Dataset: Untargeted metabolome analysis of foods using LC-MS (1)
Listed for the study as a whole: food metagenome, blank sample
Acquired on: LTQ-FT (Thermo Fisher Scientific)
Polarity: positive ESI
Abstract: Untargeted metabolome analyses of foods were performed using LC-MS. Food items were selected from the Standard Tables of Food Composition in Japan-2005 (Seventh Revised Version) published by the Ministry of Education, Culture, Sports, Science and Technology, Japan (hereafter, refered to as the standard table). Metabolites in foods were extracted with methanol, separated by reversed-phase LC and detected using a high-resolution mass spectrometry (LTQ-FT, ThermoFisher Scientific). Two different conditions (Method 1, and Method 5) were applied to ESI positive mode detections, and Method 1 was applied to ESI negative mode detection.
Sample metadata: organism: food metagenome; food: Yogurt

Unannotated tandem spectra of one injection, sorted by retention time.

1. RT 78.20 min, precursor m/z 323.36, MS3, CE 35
strong (>30%): 169.0957 247.1749 295.2832 305.3212
medium (5-30%): 104.9902 107.1044 113.0330 117.0568 123.0076 129.0969 130.7615 133.2948 147.0295 154.8618 157.0268 158.8151 163.3778 166.9734 171.0770 173.2689 181.1118 183.2374 187.3324 205.3025 209.1873 221.1377 229.3118 239.2396 245.2526 253.3914 259.1445 265.3176 267.1849 277.2960 281.1839 287.3109

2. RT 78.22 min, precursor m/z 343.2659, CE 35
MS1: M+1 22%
strong (>30%): 325.3606
weak (<5%): 307.2910

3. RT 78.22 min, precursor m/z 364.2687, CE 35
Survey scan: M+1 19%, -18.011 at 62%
strong (>30%): 305.0683 346.1158 347.1397
medium (5-30%): 121.1080 127.1144 140.1234 169.1913 178.9594 199.1469 204.9650 208.9742 213.1651 237.1826 250.9712 302.3441 319.2542 327.9603 335.0379
weak (<5%): 122.9291 125.0884 139.0331 147.0208 151.0636 157.1307 163.0527 201.0079 216.7917 275.0127 295.1618 306.0817 310.0996 318.1353 329.1571 333.3771 336.3116

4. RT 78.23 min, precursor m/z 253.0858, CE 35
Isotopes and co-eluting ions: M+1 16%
strong (>30%): 151.0763 217.1490 235.1686
medium (5-30%): 132.8610 135.0528 146.9796 151.9838 168.9841 182.8980 195.1892 197.0600 210.8547 225.2052 238.1980
weak (<5%): 97.0082 121.1116 122.8856 129.0615 136.0942 139.0280 141.1330 160.8608 170.8428 177.1598 177.9623 192.8627 208.2327 223.9506 239.2545 251.1932

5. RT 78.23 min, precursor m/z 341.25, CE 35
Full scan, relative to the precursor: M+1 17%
strong (>30%): 323.2784

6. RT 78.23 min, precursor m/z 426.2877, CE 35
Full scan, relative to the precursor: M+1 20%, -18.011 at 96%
strong (>30%): 339.4214 408.1660 408.9183
medium (5-30%): 140.9158 220.2150 281.3502 298.0680 309.3843 316.7181 320.7435 356.0117 372.0987 399.3326 411.1741

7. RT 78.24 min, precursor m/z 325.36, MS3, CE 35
strong (>30%): 247.3035 307.2600
medium (5-30%): 109.0513 121.1299 136.8155 168.8839 183.1556 185.1376 211.1653 225.1428 269.2277 279.1207
weak (<5%): 111.0409 129.1195 131.2325 140.9153 143.0043 145.1362 149.1267 150.9505 156.9355 158.8640 163.0303 170.9020 187.1445 207.0134 208.0804 215.3112 227.1752 229.2065 237.0045 239.0892 251.3905 255.1104 297.2830

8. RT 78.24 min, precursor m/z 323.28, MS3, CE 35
strong (>30%): 247.2543 305.2908
medium (5-30%): 116.6548 135.0695 141.1246 147.0908 149.1142 161.1803 166.8091 169.0951 171.2203 175.2587 179.2208 181.0738 182.9824 187.1476 197.1520 199.2716 203.2100 209.3781 239.2922 241.3391 245.2739 267.3156 277.3499 281.1251 283.1360 287.3161 301.6838
weak (<5%): 104.9963 107.0902 129.0765 145.1060 157.0075 213.1954 227.2283

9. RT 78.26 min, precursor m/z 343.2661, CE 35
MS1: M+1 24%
strong (>30%): 325.3337
weak (<5%): 307.2815

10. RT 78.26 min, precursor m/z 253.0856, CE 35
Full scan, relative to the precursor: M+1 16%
strong (>30%): 151.1138 235.0831
medium (5-30%): 109.0577 122.9034 129.0467 152.0034 182.0659 183.1002 189.0462 210.7766 217.2456 225.0277 228.9311 231.9158 236.9735
weak (<5%): 133.0332 164.8500 191.1433 198.1109 209.1664 234.1027

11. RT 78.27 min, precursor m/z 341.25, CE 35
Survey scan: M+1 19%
strong (>30%): 323.2812
weak (<5%): 147.0782

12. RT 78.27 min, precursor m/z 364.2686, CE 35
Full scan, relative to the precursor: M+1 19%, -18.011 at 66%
strong (>30%): 305.1035 346.0063 347.0473
medium (5-30%): 111.0650 120.9588 123.0166 135.0597 138.0420 155.0920 195.2494 226.2397 233.2751 245.1646 259.0190 285.7941 295.2796 300.1841 305.7287 322.9934 328.9590 331.2115 355.1385
weak (<5%): 127.0548 130.8627 147.1740 159.0129 168.9751 180.0531 201.1778 206.0551 225.2714 306.3292 321.1695 327.9062 335.1873 344.0741

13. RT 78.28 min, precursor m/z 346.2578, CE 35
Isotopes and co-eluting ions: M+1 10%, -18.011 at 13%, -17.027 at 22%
strong (>30%): 235.2242 253.1338 293.3537 310.7010 328.3940
medium (5-30%): 108.9976 149.1328 159.1842 161.1467 164.8893 191.1876 203.2149 248.2993 251.0655 264.1956 275.1992 279.3034 283.2759 295.3647 296.7526 298.3356 304.9432 311.3065 329.1546
weak (<5%): 123.1295 137.1122 155.1903 183.1806 211.0201 217.0449 218.0324 222.9006 301.3050 309.6921 315.1087 331.0517

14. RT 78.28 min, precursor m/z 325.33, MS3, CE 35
strong (>30%): 247.2647 307.3090
medium (5-30%): 109.0057 123.0465 134.9016 143.0525 165.1035 168.9230 171.0299 180.8711 183.1641 211.2241 269.2250
weak (<5%): 95.1282 110.9121 114.9180 117.1004 120.8725 129.0338 137.0539 144.8410 151.0234 154.9173 157.0312 184.2814 185.0595 195.1003 197.1842 201.1350 223.2691 224.9660 229.1222 241.3156 255.3153 279.0634 288.9777

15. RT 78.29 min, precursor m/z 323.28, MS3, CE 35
strong (>30%): 195.1386 245.4715 247.2822 305.2381
medium (5-30%): 135.2969 140.8008 149.0424 151.1400 152.8629 161.1099 168.9987 170.7611 181.3287 183.2633 193.2389 205.1768 208.8513 211.1567 217.2906 223.0385 225.2869 227.3882 239.3029 277.1339 281.2750 287.5127 288.3010
weak (<5%): 96.9738 115.9641 165.2177 203.0938 219.3558 221.2140 255.1764 265.0886 295.0898

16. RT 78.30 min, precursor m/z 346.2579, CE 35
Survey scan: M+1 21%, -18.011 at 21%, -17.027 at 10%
strong (>30%): 161.0826 251.1162 327.9392 329.0495
medium (5-30%): 108.9712 133.0800 151.1381 156.9932 165.1457 170.0671 178.9716 181.2134 188.8739 193.0820 215.1275 217.1527 249.3048 259.9345 269.7378 275.1629 290.3549 295.2244 302.1714 316.7418
weak (<5%): 137.0861 191.1347 210.9884 227.2593 235.0782

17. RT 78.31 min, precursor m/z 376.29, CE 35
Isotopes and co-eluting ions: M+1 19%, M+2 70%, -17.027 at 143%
strong (>30%): 291.2426 341.2815 358.1530 359.1386
medium (5-30%): 184.8426 239.2372 249.0952 255.2838 297.1045 327.3352 330.1537 345.0525 355.8654
weak (<5%): 165.0334 170.9780 179.1352 227.8860 245.9682 301.1834 302.3141 311.2101 313.3773 326.6915 366.7615

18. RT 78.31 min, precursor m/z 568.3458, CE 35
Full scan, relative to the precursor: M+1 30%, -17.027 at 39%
strong (>30%): 551.1777
medium (5-30%): 447.2593
weak (<5%): 269.1397 323.0370 448.7172 502.0671

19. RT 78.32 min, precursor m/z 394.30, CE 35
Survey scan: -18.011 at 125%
strong (>30%): 257.2180 319.7971 341.1875 376.3372 377.3055
medium (5-30%): 231.0397 248.3068 281.1699 285.1805 292.1446 300.3399 332.2657 335.2078 336.1895 345.0536 359.0808
weak (<5%): 213.0304 295.3616 296.8101

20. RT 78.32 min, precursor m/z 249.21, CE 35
strong (>30%): 173.0205
medium (5-30%): 116.9701 174.7847 230.9560
weak (<5%): 123.0212 161.1026 197.0001

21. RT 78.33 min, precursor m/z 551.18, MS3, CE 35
strong (>30%): 269.0900 447.3048
medium (5-30%): 193.0092 220.8744 223.2248 225.4483 235.0439 249.2669 251.2535 253.2933 255.0569 309.3709 313.2043 314.9141 340.9274 356.6502 427.2750 463.2774 533.4769
weak (<5%): 165.0684 233.3803 269.6933 299.0165 315.6311 323.0166 359.2089 367.3107 489.3387 507.2857

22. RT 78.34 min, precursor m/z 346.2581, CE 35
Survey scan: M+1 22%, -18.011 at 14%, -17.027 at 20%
strong (>30%): 275.1850 292.9003 328.3292 329.1008
medium (5-30%): 127.0282 137.1094 148.9962 159.1567 163.2114 168.9360 190.7824 193.0666 195.2140 210.8336 223.2295 225.1936 227.2722 229.9006 233.1890 235.1872 241.2826 257.1788 279.1567 289.2685 297.1251 304.7108 311.2870 315.1299
weak (<5%): 125.0297 142.8157 153.1030 154.9848 228.0732 263.2195 268.9602 281.0297

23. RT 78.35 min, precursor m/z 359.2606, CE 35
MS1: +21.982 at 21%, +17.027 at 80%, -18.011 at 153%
strong (>30%): 341.3147
medium (5-30%): 251.2069 265.2179 323.2832 340.6848
weak (<5%): 247.2506 310.2927 313.1921 315.2441 317.3311

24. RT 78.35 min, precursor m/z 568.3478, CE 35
strong (>30%): 551.3008
medium (5-30%): 550.6434
weak (<5%): 255.2232 269.2975 447.0601 463.2510 490.4452 559.0432

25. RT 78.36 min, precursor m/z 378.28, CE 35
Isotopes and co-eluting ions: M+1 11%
strong (>30%): 147.1615 227.1849 233.9537 276.8323 299.3607 342.9789 360.7693
medium (5-30%): 155.0072 315.1349

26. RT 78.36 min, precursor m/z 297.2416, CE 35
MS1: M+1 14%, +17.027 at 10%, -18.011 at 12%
strong (>30%): 279.1660
medium (5-30%): 239.2504 261.2375
weak (<5%): 139.0826 181.0226 197.2079 213.0715 225.2468 242.9343 251.2980

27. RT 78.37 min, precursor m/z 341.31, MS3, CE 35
strong (>30%): 251.3973 323.2773
medium (5-30%): 108.9378 131.1378 135.1150 149.1902 151.0878 157.2372 159.0377 164.6473 173.0052 187.0569 188.8285 211.0454 216.9864 227.2503 229.2559 233.3953 247.3633 297.1616 299.2933
weak (<5%): 123.0980 161.0292 184.9217 191.1633 273.3377 281.5357 305.4117

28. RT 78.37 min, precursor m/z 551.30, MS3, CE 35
strong (>30%): 253.0607 269.0168 357.1201 447.1789 463.3309
medium (5-30%): 191.3272 192.5788 251.4392 297.9915 315.6340 342.9664 403.3310 445.2148 533.4094

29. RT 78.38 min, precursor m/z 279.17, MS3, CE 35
strong (>30%): 132.9377 134.9300 149.0162 183.0682 220.8917 223.2357 243.2646 261.2220
medium (5-30%): 90.7598 92.8640 109.0263 112.6066 119.1124 137.1033 165.3137 169.0000 174.9525 179.1942 197.0408 203.4487 209.2848 211.2794 217.8591 221.5572 233.1448 235.3705 237.1719 251.3996
weak (<5%): 94.9814 121.1234 128.8840 154.4676 163.2568 167.0200 194.7308 201.0271

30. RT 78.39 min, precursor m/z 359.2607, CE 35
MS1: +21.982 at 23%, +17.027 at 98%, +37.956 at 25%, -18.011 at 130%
strong (>30%): 341.1824
medium (5-30%): 251.1984 310.0746 315.3770
weak (<5%): 109.0616 124.1482 172.8225 187.2402 199.1620 211.1302 295.2868 313.2625 342.4223

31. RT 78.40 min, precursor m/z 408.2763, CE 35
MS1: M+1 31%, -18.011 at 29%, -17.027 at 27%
strong (>30%): 390.4005
medium (5-30%): 143.0186 241.2148 253.2113 261.2627 323.3289 341.2400 358.9507 364.3267 366.9688 372.9048 391.2669
weak (<5%): 137.0137 172.9072 226.8324 229.1725 248.9603 249.8978 264.9506 271.2208 281.1235 343.2241 362.0175

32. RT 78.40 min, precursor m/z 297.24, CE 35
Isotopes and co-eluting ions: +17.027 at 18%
strong (>30%): 279.2520
medium (5-30%): 239.1392
weak (<5%): 193.2144 196.8683 203.1898 211.0311 219.1609 221.2805 260.9920

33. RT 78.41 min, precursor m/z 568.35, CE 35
strong (>30%): 551.3135
medium (5-30%): 220.8636 463.3785 503.3294 550.6243
weak (<5%): 251.0424 269.0741 312.9499 395.4421 447.0600 455.1405 531.8060 533.3477 537.1097

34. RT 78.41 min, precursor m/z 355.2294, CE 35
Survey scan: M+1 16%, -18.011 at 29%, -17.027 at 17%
strong (>30%): 337.2599
medium (5-30%): 313.3752 313.9794
weak (<5%): 157.0556 225.1388 338.1986

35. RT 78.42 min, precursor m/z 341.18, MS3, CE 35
strong (>30%): 273.3172 299.6171 305.2168 323.4566
medium (5-30%): 159.0653 163.2343 165.1662 233.4477 245.3835 279.3993 281.2516

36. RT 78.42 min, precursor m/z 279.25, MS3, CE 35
strong (>30%): 221.1201 261.2874
medium (5-30%): 123.2379 133.0334 147.3478 151.0776 154.9615 167.2025 168.8862 173.1913 177.1693 182.9967 187.0661 189.1021 243.1797 251.1622
weak (<5%): 84.9302 90.9605 100.9630 108.6709 113.1562 136.7485 149.0482 151.8285 161.1587 179.1265 181.1616 195.3816 201.2663 202.6895 203.5235 204.2191 217.1968 219.2487 233.2769 263.2883

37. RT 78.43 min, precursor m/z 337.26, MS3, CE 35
strong (>30%): 181.0694 261.2890 319.4331
medium (5-30%): 114.8267 171.2088 183.0954 186.1610 195.0144 211.2502 223.2224 231.5491 238.9995 242.9380 249.1995 251.1865 269.2891 281.0252 291.5147 295.3430 301.1852 309.4525 321.3317
weak (<5%): 98.5382 152.0441 185.0548 191.2173 197.1674 206.9192 209.0371 265.3066 277.4662 289.1787 293.3012

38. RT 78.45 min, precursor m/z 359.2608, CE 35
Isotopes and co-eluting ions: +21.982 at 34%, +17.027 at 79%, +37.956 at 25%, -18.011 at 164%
strong (>30%): 341.1907
medium (5-30%): 247.2417 251.1752 265.2775
weak (<5%): 284.8806 323.2386 342.7047 345.8890

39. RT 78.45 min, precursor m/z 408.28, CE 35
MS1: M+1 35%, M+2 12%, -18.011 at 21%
strong (>30%): 323.3943 337.1451 354.7368 359.2802 373.0473 390.4523 391.1131
medium (5-30%): 129.0745 143.1252 150.8172 163.1439 201.1161 205.1792 216.1700 242.7414 245.2405 257.2242 280.7198 293.3273 293.9751 299.3283 334.3677 349.3995 362.2896 369.9044 383.4316 400.8672

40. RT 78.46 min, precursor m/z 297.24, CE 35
strong (>30%): 279.2145
weak (<5%): 123.0447 175.2170 197.1313 227.1375 239.1655 251.2598 261.1815
